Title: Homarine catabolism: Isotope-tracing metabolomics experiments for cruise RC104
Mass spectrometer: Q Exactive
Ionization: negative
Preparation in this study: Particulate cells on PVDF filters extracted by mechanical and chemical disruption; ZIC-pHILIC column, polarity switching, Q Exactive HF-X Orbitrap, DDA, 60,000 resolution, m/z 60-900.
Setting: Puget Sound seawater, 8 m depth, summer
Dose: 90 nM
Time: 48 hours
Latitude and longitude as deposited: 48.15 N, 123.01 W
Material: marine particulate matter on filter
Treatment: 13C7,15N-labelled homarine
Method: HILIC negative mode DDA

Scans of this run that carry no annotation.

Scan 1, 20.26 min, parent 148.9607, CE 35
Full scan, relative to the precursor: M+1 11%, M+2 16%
148.9609|100.0
106.0398|4.5
74.9926|55.0

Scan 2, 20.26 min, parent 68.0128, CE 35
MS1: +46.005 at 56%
68.0129|100.0
65.9973|3.0
50.0024|34.6

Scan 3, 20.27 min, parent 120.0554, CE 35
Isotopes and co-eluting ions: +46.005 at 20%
120.0555|100.0
105.0320|1.1
94.9917|8.0
93.0081|1.3
80.9946|0.9
79.0289|4.5
65.9973|1.6
65.0132|4.0
61.9871|1.2

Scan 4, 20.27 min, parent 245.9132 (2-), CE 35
338.8962|13.8
267.9207|6.9
254.9299|25.2
254.4315|10.6
245.9130|12.7
242.4404|13.1
241.9401|20.1
241.4412|6.6
233.4359|6.6
233.4240|37.8
232.9340|12.6
232.9232|100.0
229.4512|11.1
228.9505|14.3
228.4516|7.8
220.4340|8.1
219.9448|12.6
219.9338|33.0
218.2828|28.5
75.9934|11.5
74.9925|60.6
63.2418|6.1

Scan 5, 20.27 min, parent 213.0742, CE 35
213.0779|100.0
157.0152|2.3
156.0114|1.5
149.1155|12.0
148.1121|1.4
147.0998|7.1
142.0041|4.4
141.0005|3.4
137.0462|1.8
136.0427|2.9
93.0527|3.7
92.0493|3.1
66.9649|0.9
65.9684|1.4
64.9690|20.5
63.9612|9.7

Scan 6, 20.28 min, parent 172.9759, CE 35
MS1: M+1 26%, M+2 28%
172.9760|85.8
154.9588|26.6
154.9471|4.9
146.0349|7.7
132.9832|100.0
132.0555|8.5
131.0816|4.7
119.0238|4.4
90.9701|11.6
74.9926|49.6
65.0132|5.0

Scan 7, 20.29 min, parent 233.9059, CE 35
223.2013|18.9
223.1908|19.7
220.9335|18.7
220.9162|13.5
207.9536|26.9
193.9721|70.0
126.9809|15.4
126.1286|11.6
83.0339|10.9
82.8919|12.0
82.0398|16.8
81.0443|10.4
79.0852|11.3
76.9901|26.2
74.9926|100.0
61.8863|13.1
56.9311|12.0

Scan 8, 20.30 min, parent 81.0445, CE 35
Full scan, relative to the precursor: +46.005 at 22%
81.0445|100.0
65.0133|17.0
64.0180|3.7

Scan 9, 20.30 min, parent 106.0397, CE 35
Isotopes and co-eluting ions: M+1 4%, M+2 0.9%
106.0398|100.0
79.0289|0.9
65.0133|14.9
64.0180|11.1

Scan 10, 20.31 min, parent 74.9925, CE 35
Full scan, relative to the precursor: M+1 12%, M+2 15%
74.9925|100.0

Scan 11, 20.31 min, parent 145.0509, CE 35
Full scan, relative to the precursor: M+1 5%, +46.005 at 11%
145.0509|45.4
118.0399|100.0
77.0133|9.8

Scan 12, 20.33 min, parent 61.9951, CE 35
61.9952|43.4
61.9871|100.0
60.9919|0.8
